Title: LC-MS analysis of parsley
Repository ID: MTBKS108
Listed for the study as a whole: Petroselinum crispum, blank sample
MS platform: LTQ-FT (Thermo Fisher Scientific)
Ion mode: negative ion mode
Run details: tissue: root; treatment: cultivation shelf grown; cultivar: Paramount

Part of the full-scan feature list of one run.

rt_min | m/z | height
62.05 | 796.290 | 4.2e5
62.20 | 1129.483 | 8.5e6
62.20 | 306.077 | 4.7e5
62.20 | 1129.989 | 2.3e5
62.24 | 564.238 | 1.7e7
62.24 | 1412.115 | 3.6e5
62.29 | 1129.437 | 1.2e5
62.36 | 780.296 | 1.2e5
63.09 | 596.264 | 8.0e4
63.17 | 780.294 | 2.6e5
63.25 | 507.217 | 1.3e5
63.34 | 576.238 | 8.4e4
63.76 | 564.238 | 1.4e5
64.40 | 780.294 | 1.5e5
64.69 | 378.174 | 8.2e4
64.73 | 757.356 | 8.9e4
64.77 | 1001.494 | 2.3e6
64.77 | 955.489 | 1.0e6
64.77 | 1334.676 | 1.0e5
64.77 | 955.992 | 8.1e4
64.77 | 1084.534 | 7.4e4
65.19 | 566.254 | 1.0e5
65.27 | 594.249 | 8.1e4
66.17 | 748.322 | 3.5e5
67.48 | 632.300 | 1.9e6
67.95 | 575.224 | 2.4e5
68.19 | 925.480 | 1.2e5
68.24 | 625.207 | 4.3e5
68.24 | 671.213 | 1.5e5
68.24 | 688.202 | 9.1e4
68.92 | 548.243 | 2.3e5
69.26 | 620.264 | 1.5e5
69.47 | 550.259 | 1.8e5
69.85 | 632.300 | 2.4e6
69.85 | 793.438 | 1.2e5
69.85 | 839.444 | 9.0e4
70.24 | 548.243 | 1.2e7
70.24 | 1097.495 | 7.5e6
70.24 | 306.077 | 2.8e5
70.24 | 1109.461 | 2.2e5
